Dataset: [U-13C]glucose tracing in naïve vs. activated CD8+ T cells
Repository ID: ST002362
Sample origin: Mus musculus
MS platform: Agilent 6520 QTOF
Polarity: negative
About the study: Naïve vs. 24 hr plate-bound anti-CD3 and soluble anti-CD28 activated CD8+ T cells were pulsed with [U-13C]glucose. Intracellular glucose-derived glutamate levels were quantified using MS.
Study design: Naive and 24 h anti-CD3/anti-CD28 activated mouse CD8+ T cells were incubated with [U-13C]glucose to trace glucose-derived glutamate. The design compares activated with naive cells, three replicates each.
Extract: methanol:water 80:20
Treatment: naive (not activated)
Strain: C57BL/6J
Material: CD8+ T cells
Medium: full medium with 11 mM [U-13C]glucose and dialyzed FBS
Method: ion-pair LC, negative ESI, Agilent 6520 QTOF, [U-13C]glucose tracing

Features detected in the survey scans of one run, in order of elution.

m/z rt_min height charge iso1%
265.008 3.90 1.5e3 - -
275.064 3.90 1.1e3 - -
349.014 3.90 2.6e3 - -
249.003 3.90 2.3e3 - -
433.022 3.90 1.7e3 - -
133.009 3.90 1.6e3 - -
577.030 3.90 1.4e3 - -
230.055 3.90 1.3e3 - -
182.998 3.90 1.3e3 - -
543.030 3.90 1.3e3 - -
185.009 3.91 2.3e3 - -
487.024 3.91 1.6e3 - -
491.028 3.91 1.3e3 - -
121.028 3.91 1.3e3 - -
247.003 3.91 1.3e3 - -
221.002 3.91 1.2e3 - -
96.968 3.91 1.2e3 - -
473.020 3.91 1.8e3 - -
370.130 3.91 1.7e3 - -
173.023 3.91 1.7e3 - -
385.010 3.91 1.7e3 - -
365.017 3.91 1.6e3 - -
397.014 3.91 1.5e3 - -
275.001 3.91 1.4e3 - -
232.086 3.91 1.4e3 - -
229.006 3.91 1.4e3 - -
501.030 3.91 1.4e3 - -
479.022 3.91 1.3e3 - -
541.030 3.91 1.3e3 - -
293.010 3.91 1.1e3 - -
485.026 3.91 1.1e3 - -
261.080 3.92 2.5e3 - -
437.021 3.92 2.0e3 - -
383.020 3.92 1.7e3 - -
377.017 3.92 1.6e3 - -
403.023 3.92 1.5e3 - -
421.019 3.92 1.5e3 - -
415.020 3.92 1.4e3 - -
565.026 3.92 1.3e3 - -
166.016 3.92 1.3e3 - -
183.002 3.92 1.2e3 - -
189.050 3.92 2.9e3 - -
309.006 3.92 2.1e3 - -
471.017 3.92 1.7e3 - -
441.018 3.92 1.6e3 - -
218.999 3.92 1.3e3 - -
191.068 3.92 1.1e3 - -
326.190 3.92 1.1e3 - -
399.017 3.92 2.4e3 - -
279.054 3.92 2.4e3 - -
343.009 3.92 1.9e3 - -
345.017 3.92 1.7e3 - -
387.018 3.92 1.7e3 - -
329.009 3.92 1.6e3 - -
439.027 3.92 1.6e3 - -
313.012 3.92 1.6e3 - -
164.012 3.93 2.8e3 - -
245.005 3.93 2.2e3 - -
531.017 3.93 1.8e3 - -
353.015 3.93 1.7e3 - -
321.017 3.93 1.6e3 - -
232.087 3.93 1.5e3 - -
131.033 3.93 1.3e3 - -
207.014 3.93 1.2e3 - -
523.026 3.93 1.2e3 - -
391.013 3.93 2.0e3 - -
269.006 3.93 1.9e3 - -
228.070 3.93 1.8e3 - -
369.016 3.93 1.7e3 - -
337.014 3.93 1.6e3 - -
174.042 3.93 1.6e3 - -
287.010 3.93 1.6e3 - -
213.004 3.93 1.5e3 - -
188.057 3.93 1.2e3 - -
465.029 3.93 1.2e3 - -
521.029 3.93 1.2e3 - -
239.011 3.93 1.2e3 - -
200.998 3.93 1.1e3 - -
157.010 3.93 1.1e3 - -
295.026 3.94 2.0e3 - -
331.016 3.94 2.0e3 - -
191.019 3.94 1.7e3 - -
351.015 3.94 1.6e3 - -
283.013 3.94 1.6e3 - -
497.026 3.94 1.6e3 - -
371.016 3.94 1.5e3 - -
453.027 3.94 1.5e3 - -
563.028 3.94 1.3e3 - -
539.024 3.94 1.2e3 - -
317.011 3.94 3.2e3 - -
319.009 3.94 2.0e3 - -
144.040 3.94 1.9e3 - -
321.012 3.94 1.8e3 - -
166.012 3.94 1.5e3 - -
259.069 3.94 1.4e3 - -
133.013 3.94 1.4e3 - -
529.029 3.94 1.3e3 - -
503.024 3.94 1.3e3 - -
605.033 3.94 1.2e3 - -
197.007 3.94 1.1e3 - -
